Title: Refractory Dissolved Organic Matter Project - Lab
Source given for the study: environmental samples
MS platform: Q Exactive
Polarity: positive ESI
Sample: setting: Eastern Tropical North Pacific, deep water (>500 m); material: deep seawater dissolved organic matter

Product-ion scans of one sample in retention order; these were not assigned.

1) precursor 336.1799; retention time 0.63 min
# m/z	abundance
336.2186	41
336.1826	100
336.1467	29
336.1065	3
336.0580	1
335.2435	1
335.2038	2
335.1664	3
335.1267	1

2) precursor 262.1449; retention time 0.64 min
# m/z	abundance
262.1429	100
244.1328	1

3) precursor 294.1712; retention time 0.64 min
# m/z	abundance
294.1715	100
277.1534	1
277.1201	1
276.1609	1
276.1199	1
262.1047	1

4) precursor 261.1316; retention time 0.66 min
# m/z	abundance
261.1920	8
261.1596	10
261.1299	100
261.0886	2
261.0745	2
260.1990	1
260.1633	13
260.1267	3

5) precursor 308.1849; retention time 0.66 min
# m/z	abundance
308.1865	100
290.1772	1
290.1355	1
290.1008	1

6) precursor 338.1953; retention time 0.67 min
# m/z	abundance
338.1970	100
321.1110	1
320.1838	1
320.1526	1
320.1158	3
320.0780	1
306.1487	1
302.0986	1
293.1147	1
292.1219	1
292.0830	1
278.1401	1
278.1042	1
276.1240	1
274.1053	1
264.1219	1
260.0919	1

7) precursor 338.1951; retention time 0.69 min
# m/z	abundance
338.1974	100
321.1475	1
321.1109	1
320.1939	1
320.1524	1
320.1156	3
320.0774	1
306.1529	1
306.0981	1
302.1048	1
292.1158	1
278.1413	1
278.1034	1
274.1084	1
246.1125	1

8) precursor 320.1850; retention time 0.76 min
# m/z	abundance
320.1863	100
302.1473	2
302.1115	2
274.1101	2
274.0753	1
260.0920	1
204.1126	1
121.0408	1
108.8838	1
100.9608	1
90.8814	1

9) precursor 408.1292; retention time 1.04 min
# m/z	abundance
392.1364	14
391.1483	56
391.1102	100
377.1356	17
377.0982	19
373.0992	44
365.1714	9
365.1293	20
364.1552	9
364.1042	20
363.1150	62
349.1405	21
349.1022	30
348.1064	12
347.1619	12
347.1214	13
346.0912	9
345.1425	13
345.1070	38
335.1230	19
331.0881	14
329.1126	12
321.1096	13
319.1300	15
317.1115	15
303.0934	9
302.1036	10
121.1223	9

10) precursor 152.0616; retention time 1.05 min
# m/z	abundance
152.0609	100
134.0591	1
128.9857	1
124.1110	2
124.0750	1
110.0596	2

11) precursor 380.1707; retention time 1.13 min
# m/z	abundance
364.1013	24
363.1552	30
363.1183	100
363.0785	18
349.1029	17
346.0917	10
345.1436	9
345.1085	28
337.1765	7
337.1388	16
337.0990	15
336.1082	11
335.1227	55
335.0852	19
321.1046	21
320.1144	9
319.1249	12
318.0970	12
317.1096	26
303.0928	10
293.1125	13
292.1185	11
291.1299	7
279.0950	9
274.1058	9
232.0943	6
229.0840	8
124.1237	8

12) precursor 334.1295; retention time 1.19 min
# m/z	abundance
318.0971	26
317.1476	33
317.1114	100
317.0749	15
307.1280	29
307.0928	15
303.0941	15
301.2049	13
291.1319	21
291.0963	9
290.1003	17
289.1159	63
289.0800	13
275.0977	20
273.1207	10
271.1301	8
250.1158	8
249.2584	8
246.1123	16
243.0636	9
215.9276	8
191.0681	8
169.0976	9
159.0793	12
147.8681	9
110.1440	9
92.9807	7
89.0746	7

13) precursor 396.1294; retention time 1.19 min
# m/z	abundance
379.1508	41
379.1119	100
365.1338	21
365.0948	28
362.1228	13
362.0855	19
361.1365	17
361.0995	49
352.1005	18
351.1168	57
347.0856	21
337.0982	21
335.1185	22
333.1406	19
333.1049	49
319.0891	20
307.1260	18
305.1092	20
293.1107	12
291.0944	12
289.1109	13
274.1042	12
273.0753	12
263.0887	16
262.1042	11
248.0923	16
119.0245	13
72.9657	11

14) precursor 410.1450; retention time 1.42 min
# m/z	abundance
394.1128	13
393.1668	19
393.1295	100
393.0884	29
379.1156	25
375.1219	46
366.1204	26
365.1750	15
365.1352	69
365.0941	25
351.1182	38
348.1104	17
347.1234	32
347.0837	22
346.8350	11
337.1027	19
333.1085	19
321.1468	18
319.1288	22
319.0887	22
305.1090	20
279.0977	20
219.1018	11
206.2188	11
199.1827	11
110.1329	12
95.8739	11
75.0946	12

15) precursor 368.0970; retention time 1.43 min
# m/z	abundance
352.1049	19
351.1580	33
351.1202	100
350.3588	7
337.1031	23
334.0949	14
333.1470	10
333.1093	30
325.1418	17
324.1103	17
323.1263	42
323.0904	16
319.0948	12
315.0963	9
309.1056	29
307.1287	9
306.0989	21
305.1127	22
305.0746	13
291.0992	16
289.1175	10
287.1023	7
281.1129	12
280.1194	11
277.1203	7
262.1091	14
248.0917	9
179.0704	7

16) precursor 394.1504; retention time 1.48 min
# m/z	abundance
378.1192	15
377.1694	12
377.1330	100
377.0949	80
363.1176	29
359.1234	38
359.0800	18
351.1532	10
351.1157	14
350.1220	15
349.1351	45
349.1021	55
335.1227	34
335.0851	16
333.1431	15
333.1050	18
331.1267	28
331.0874	26
321.1075	13
317.1092	22
315.1323	13
313.1109	12
305.1112	16
261.0753	14
260.0910	12
234.0742	11
182.0793	13
125.8782	9

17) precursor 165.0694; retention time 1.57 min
# m/z	abundance
165.0689	100
147.0797	2
147.0435	1
141.0647	1
137.0955	2
137.0701	1
137.0588	1
123.0799	2
119.0850	1
109.1006	1
109.0637	1

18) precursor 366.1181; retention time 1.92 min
# m/z	abundance
350.1252	17
350.0866	13
349.1740	8
349.1339	100
349.1078	96
339.1189	10
335.1253	30
335.0887	14
331.1286	25
331.0906	16
323.1599	9
323.1254	10
322.1314	13
321.1458	31
321.1080	41
317.1151	7
307.1297	16
307.0904	13
305.1501	11
305.1129	18
303.1330	16
303.0951	20
293.1134	16
289.1167	10
278.1035	9
277.1162	9
275.1011	13
260.0909	8

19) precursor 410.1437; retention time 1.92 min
# m/z	abundance
394.1122	15
393.1660	20
393.1285	100
393.0901	9
379.1498	9
379.1121	27
376.1030	15
375.1563	9
375.1161	33
366.1186	19
365.1354	48
361.1381	9
361.1016	13
351.1163	29
349.1354	17
348.1076	13
347.1225	32
337.0998	15
333.1066	21
332.1136	7
319.1271	11
315.0937	10
305.1074	10
304.1195	7
303.1298	10
264.0864	9
262.0679	10
258.1092	7

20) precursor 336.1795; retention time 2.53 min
# m/z	abundance
336.1812	65
320.1136	30
319.1662	22
319.1293	100
319.0934	17
309.1458	12
309.1124	10
305.1508	7
305.1138	42
305.0782	7
302.1031	8
301.1187	13
295.1300	7
293.1495	14
292.1158	18
291.1340	38
291.0987	20
287.1027	7
277.1183	31
277.0830	7
276.1216	9
275.1397	11
274.1059	12
273.1249	11
263.1044	11
259.1076	8
248.1267	10
232.0970	7

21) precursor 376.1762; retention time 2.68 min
# m/z	abundance
376.1775	100
359.1611	1
359.1211	1
358.1727	2
358.1364	5
358.0955	1
348.1487	2
348.1098	1
344.1199	2
340.1203	1
332.1945	1
332.1563	1
332.1173	1
331.1644	1
331.1303	1
330.1382	2
330.0999	1
317.1498	1
316.1282	1
316.0863	1
315.1344	1
314.1424	1
313.1201	1
312.1256	1
302.1100	1
286.1084	1
278.1740	1
152.0704	1

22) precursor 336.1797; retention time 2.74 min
# m/z	abundance
336.1797	81
320.1120	25
319.1644	23
319.1279	100
319.0926	20
309.1446	12
305.1484	9
305.1116	59
305.0769	6
302.1014	7
301.1180	12
295.1277	8
293.1499	13
292.1151	17
291.1326	44
291.0961	11
287.1012	11
277.1167	30
277.0818	8
275.1409	9
274.1049	9
273.1230	10
263.1372	6
263.1013	15
260.0896	7
259.1096	11
248.1256	9
246.1119	7

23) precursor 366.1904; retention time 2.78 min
# m/z	abundance
366.1903	100
350.1231	6
349.1759	6
349.1388	29
349.1014	10
335.1605	4
335.1228	18
335.0864	2
332.1098	4
331.1267	6
323.1600	3
322.1257	5
321.1429	12
321.1063	5
317.1107	5
307.1274	10
307.0925	2
306.1327	2
305.1493	3
304.1179	4
303.1304	4
303.0939	3
293.1115	6
289.1179	6
278.1355	2
275.1010	2
260.1266	2
246.1122	2

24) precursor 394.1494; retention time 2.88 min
# m/z	abundance
394.1496	17
378.1200	19
377.1725	41
377.1352	100
367.1485	9
363.1563	23
363.1200	63
360.1095	10
359.1223	23
351.1549	9
350.1234	17
349.1400	48
345.1469	13
345.1083	25
335.1603	9
335.1241	39
334.1310	9
333.1446	14
332.1138	12
331.1280	22
321.1434	8
321.1075	23
317.1119	27
307.1279	9
305.1461	11
303.0952	9
291.1327	9
274.1080	9

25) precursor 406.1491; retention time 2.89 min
# m/z	abundance
406.1496	32
390.1553	11
389.1727	61
389.1327	100
389.0911	11
379.1511	16
375.1557	28
375.1177	56
371.1595	13
371.1194	21
365.1327	12
363.1542	17
362.1230	12
361.1757	13
361.1379	61
357.1436	11
357.1059	23
347.1225	45
345.1471	17
344.1133	11
343.1233	31
333.1434	19
333.1094	23
329.1096	25
319.1272	13
317.1483	13
315.1288	11
301.1116	13

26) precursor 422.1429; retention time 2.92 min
# m/z	abundance
405.1695	100
405.1211	83
391.1531	61
391.1086	50
387.1583	29
387.1142	29
378.1208	15
377.1733	36
377.1354	60
373.1420	24
373.1039	28
363.1548	34
363.1161	50
361.1769	17
361.1367	16
359.1592	23
359.1252	32
349.1379	27
349.1030	19
345.1460	23
345.1081	38
333.1451	23
331.1271	28
319.1291	16
318.1344	14
317.1092	25
315.1288	14
245.1183	14

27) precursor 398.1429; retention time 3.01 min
# m/z	abundance
398.1417	59
381.1137	17
380.1768	40
380.1291	100
366.1539	17
366.1179	68
362.1590	17
362.1230	48
352.1734	15
352.1387	44
352.1002	17
348.1439	15
348.1079	53
338.1630	19
338.1244	43
338.0860	13
335.1139	14
334.1275	40
334.0906	12
330.0956	14
324.1060	26
320.1110	55
317.1004	15
316.1169	12
306.0965	28
302.0995	23
292.1167	20
274.1064	16

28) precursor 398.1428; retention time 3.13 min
# m/z	abundance
398.1429	71
380.1748	49
380.1348	100
366.1574	18
366.1136	69
363.1076	17
362.1600	25
362.1234	38
352.1739	16
352.1387	48
348.1055	49
344.1145	15
338.1581	14
338.1210	43
334.1280	43
334.0920	13
324.1445	18
324.1082	25
320.1474	14
320.1122	54
316.1192	14
306.0963	24
302.1024	21
292.1179	24
288.1238	14
278.0993	20
276.1227	15
274.1064	13

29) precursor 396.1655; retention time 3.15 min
# m/z	abundance
380.1299	21
379.1879	24
379.1491	100
379.1110	27
365.1712	15
365.1343	94
365.0974	20
362.1245	14
361.1403	35
352.1401	18
351.1554	36
351.1198	19
347.1233	43
337.1388	39
337.1035	20
334.1275	20
333.1446	20
333.1031	20
323.1227	37
320.1126	14
319.1278	44
305.1162	19
301.1103	12
292.1181	11
291.0921	12
276.9831	19
127.0197	12
115.0565	12

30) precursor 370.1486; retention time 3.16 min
# m/z	abundance
370.1433	100
352.1752	29
352.1383	65
352.1005	30
338.1228	49
338.0862	16
335.1116	9
334.1641	12
334.1277	30
334.0919	11
324.1436	21
324.1127	19
320.1111	22
320.0757	11
310.1278	27
307.1157	11
306.1323	23
306.0965	14
296.1115	26
292.1169	31
292.0803	15
288.1227	9
278.1002	14
274.1062	16
264.0855	9
252.1220	21
250.1068	14
236.0909	9

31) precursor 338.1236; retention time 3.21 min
# m/z	abundance
322.1270	34
321.1812	8
321.1427	100
321.1068	30
311.1266	11
307.1280	87
307.0926	24
304.1183	10
303.1279	13
295.1658	9
294.1324	36
293.1483	34
293.1124	25
290.1016	11
289.1173	22
280.1181	13
279.1328	48
279.0994	14
276.1212	17
275.0908	8
265.1175	20
262.1073	11
261.1198	13
251.1051	13
238.1053	9
234.1108	15
219.1001	10
208.0948	10

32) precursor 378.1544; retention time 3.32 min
# m/z	abundance
378.1548	100
361.1764	13
361.1389	25
360.1821	7
360.1439	5
351.1581	4
347.1611	12
347.1235	18
346.1309	3
343.1283	3
337.1401	4
334.1272	3
333.1827	3
333.1451	11
333.1108	3
329.1127	4
319.1675	4
319.1280	15
319.0945	3
318.1719	2
317.1482	5
315.1327	5
305.1137	3
301.1180	7
287.0990	3
277.1179	3
234.1109	2
217.1181	3

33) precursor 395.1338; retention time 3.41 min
# m/z	abundance
395.1381	100
378.1526	4
377.1725	19
377.1320	26
363.1509	19
363.1180	25
359.1577	5
359.1181	4
351.1482	4
350.1229	6
349.1370	16
345.1431	7
345.1061	9
335.1585	7
335.1222	18
334.1246	6
333.1418	5
331.1241	8
321.1417	8
321.1088	8
318.0964	4
317.1481	4
317.1095	8
307.1285	6
305.1475	4
303.1307	5
291.1311	5
289.1045	6

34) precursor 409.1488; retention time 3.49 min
# m/z	abundance
409.1516	100
392.1323	3
391.1956	7
391.1501	19
391.1010	3
377.1726	8
377.1346	20
373.1362	3
365.2127	3
365.1180	3
364.1403	5
363.1565	9
363.1168	3
359.1231	7
349.1399	13
349.1035	3
347.1118	4
346.1306	3
345.1453	4
335.1595	3
335.1213	9
334.1315	3
331.1289	7
318.1315	3
317.1112	4
303.1309	5
302.1378	3
244.1302	4

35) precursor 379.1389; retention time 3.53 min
# m/z	abundance
361.1776	76
361.1396	100
360.1813	13
360.1446	28
351.1565	23
347.1613	45
347.1244	95
347.0844	16
346.1333	16
335.1577	11
334.1289	21
333.1829	27
333.1446	46
332.1502	11
332.1121	10
329.1154	11
319.1641	17
319.1289	48
318.1341	21
317.0663	11
316.1174	11
305.1478	21
305.1134	23
301.1149	19
258.1105	10
236.0912	14
203.1491	11
152.8462	16

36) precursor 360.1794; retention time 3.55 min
# m/z	abundance
360.1797	100
343.1299	1
342.1726	1
342.1351	3
342.0989	1
332.1496	2
332.1172	1
328.1234	2
328.0829	1
325.1260	1
316.1589	1
316.1169	1
315.1311	1
314.1409	2
314.1030	2
300.1248	1
300.0887	1
299.1371	1
296.1330	1
286.1095	1
282.1123	1
272.1259	1
272.0904	1
270.1132	1
258.1129	1
256.0973	1

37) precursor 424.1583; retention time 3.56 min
# m/z	abundance
407.2231	26
407.1831	100
407.1428	89
406.2227	42
406.1482	46
397.1411	40
393.1663	68
393.1264	65
392.1318	32
389.1321	34
381.1533	25
379.1873	31
379.1467	54
375.1164	67
365.1723	31
365.1304	49
364.1406	49
361.1368	35
351.1541	59
351.1196	33
350.1256	43
347.1233	45
346.1303	41
332.1149	33
328.1165	21
273.1468	21
208.0954	24
100.9293	22

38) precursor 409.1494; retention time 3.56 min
# m/z	abundance
409.1525	100
391.1902	9
391.1496	18
390.1547	3
377.1728	5
377.1353	17
377.0985	2
374.1229	3
373.1791	2
365.1696	4
365.1215	3
364.1388	2
363.1559	6
359.1601	3
359.1235	7
349.1377	12
349.1017	3
347.1096	4
346.1281	4
345.1450	5
345.1067	2
335.1627	4
335.1243	10
331.1287	5
321.1110	4
317.1118	4
316.7676	2
313.1188	3

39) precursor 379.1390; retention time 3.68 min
# m/z	abundance
361.1731	92
361.1388	87
360.1813	21
360.1457	20
347.1607	75
347.1242	100
346.1304	19
335.1084	14
334.1271	24
333.1822	22
333.1459	35
324.3087	12
319.1642	25
319.1284	54
318.1369	14
317.1476	18
315.1334	14
305.1502	19
305.1138	29
301.1152	14
291.1324	26
209.0802	15
185.0934	16
182.0797	15
122.0944	14
89.8799	12
73.8814	13
57.9937	12

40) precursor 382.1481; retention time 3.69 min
# m/z	abundance
382.1457	100
365.2122	9
365.1749	31
365.1413	29
364.1764	12
364.1389	24
351.1569	28
351.1236	26
350.1177	18
341.1700	5
337.1789	9
337.1391	12
336.1438	8
333.1441	9
333.1098	15
323.1602	10
323.1282	20
322.1247	17
319.1297	10
309.1463	10
309.1109	14
305.1133	10
304.1153	10
291.0992	9
278.0983	6
276.1221	10
262.1071	10
220.0953	9

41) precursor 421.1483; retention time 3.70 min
# m/z	abundance
421.1544	100
403.1882	5
403.1418	8
389.1746	4
389.1329	7
377.1673	2
375.1531	5
361.1434	4
359.1523	2
343.1287	2
333.1445	2
326.1493	2
275.9538	2
270.2214	2
263.8246	2
218.1138	2
209.1776	2
197.2219	2
131.1426	2
127.1237	2
114.8692	2
103.8584	2
103.1183	2

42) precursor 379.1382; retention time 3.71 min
# m/z	abundance
361.1761	59
361.1376	76
360.2162	12
360.1812	15
360.1447	23
351.1572	21
347.1592	60
347.1230	100
346.1689	11
335.1954	13
335.1586	14
334.1266	17
333.1819	18
333.1427	40
333.1076	14
319.1654	22
319.1269	52
318.1345	17
316.1168	19
305.1107	26
301.1186	14
240.2748	11
220.0618	11
185.0220	11
182.0792	17
178.2092	10
154.8703	11
128.8639	11

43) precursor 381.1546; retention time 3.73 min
# m/z	abundance
363.1927	42
363.1559	100
363.1170	36
362.1598	25
362.1251	22
353.1396	20
349.1764	23
349.1398	95
349.1036	31
348.1824	20
348.1429	21
348.1081	24
336.1430	24
335.1624	25
334.1288	35
331.1293	28
321.1438	41
321.1103	20
320.1860	17
320.1495	30
320.1156	29
318.1332	21
307.1312	22
304.1181	17
303.1354	29
303.0992	16
292.1166	19
289.1163	25

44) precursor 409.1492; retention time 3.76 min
# m/z	abundance
409.1550	100
391.1906	7
391.1486	10
381.1384	3
377.1717	6
377.1336	10
373.1411	3
365.0585	2
364.1415	2
363.1560	4
359.1230	5
354.1154	2
349.1783	2
349.1403	10
346.1295	2
345.1462	3
335.1252	2
331.1654	3
331.1296	4
317.1451	2
230.0482	2
188.0024	2
155.0012	2
70.9464	2
69.9506	2
66.9879	2
57.9796	2
54.0214	2

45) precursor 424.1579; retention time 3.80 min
# m/z	abundance
418.2420	23
407.1850	100
407.1380	76
406.1504	48
393.1685	74
393.1235	100
392.1343	42
387.1006	38
379.1508	48
365.1742	58
365.1313	57
364.1405	29
351.1553	54
351.1218	27
350.1953	24
350.1577	36
347.1241	42
346.1302	48
333.1451	45
330.1040	28
327.2382	63
323.1274	29
304.1184	45
270.1133	38
262.1063	25
210.0051	26
170.1014	24
133.0173	23

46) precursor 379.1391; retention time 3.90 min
# m/z	abundance
379.1429	100
361.2518	1
361.1726	10
361.1416	11
360.2151	2
360.1781	2
351.1565	3
347.1606	9
347.1229	11
343.1256	2
336.1412	2
334.1614	2
334.1284	2
333.1451	6
332.1863	1
329.1127	2
319.1642	3
319.1274	7
318.1656	2
318.1328	1
315.1340	2
305.1490	3
305.1147	3
301.1183	2
273.1452	1
264.0406	2
205.0840	1
52.9007	1

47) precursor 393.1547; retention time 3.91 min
# m/z	abundance
376.1397	18
375.1959	52
375.1547	91
375.1111	19
365.1759	16
365.1371	27
361.1790	36
361.1398	100
361.0980	16
351.1543	10
349.1290	9
347.2044	19
347.1600	30
347.1220	26
343.1280	17
340.0924	9
333.1451	64
333.1063	19
329.1928	9
329.1566	11
329.1134	16
328.1910	12
319.1266	38
316.1180	10
291.1373	9
245.1165	13
210.1132	9
164.8747	9

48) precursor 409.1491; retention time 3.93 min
# m/z	abundance
409.1503	100
391.2296	3
391.1884	6
391.1483	11
391.1049	2
377.1724	6
377.1342	14
365.1624	2
365.1203	5
363.1975	2
363.1563	6
359.1254	5
349.1412	5
345.1464	3
335.1229	5
317.1069	2
315.1487	2
286.8979	2
235.7938	2
213.7494	3
152.1071	2
141.0539	2
115.1548	2
88.9727	2

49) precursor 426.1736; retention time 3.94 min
# m/z	abundance
409.2025	87
408.2379	100
408.1992	69
408.1241	50
395.1507	84
395.1093	54
394.1471	62
389.3639	34
380.1351	67
377.1360	57
367.1542	75
366.1519	72
364.1414	47
349.1386	71
348.1423	57
335.1224	66
306.1324	52
245.1170	38
164.1016	37
161.0137	33
121.1008	35
85.0199	40
81.9098	33
57.8909	37

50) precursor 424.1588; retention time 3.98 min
# m/z	abundance
424.1576	100
407.1863	15
407.1315	30
393.1698	22
380.1618	13
370.0171	14
295.9280	15
290.8951	12
268.7744	11
234.9755	12
211.0755	21
179.0614	13
153.9444	12
116.9541	11
116.0677	13
114.0450	15
111.0072	14
78.9473	12
73.9485	12
71.8926	13

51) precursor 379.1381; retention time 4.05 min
# m/z	abundance
379.1429	100
377.0860	2
361.2173	2
361.1802	12
361.1385	9
360.1794	13
351.1594	3
347.1623	11
347.1246	10
346.0911	2
343.1227	2
333.1843	2
333.1473	7
333.1107	2
332.1855	3
332.1503	5
329.1499	2
329.1140	3
319.1707	7
319.1296	6
318.1682	11
305.1524	3
305.1136	4
291.1273	2
277.1231	2
181.1553	1
97.0447	1
97.0107	1
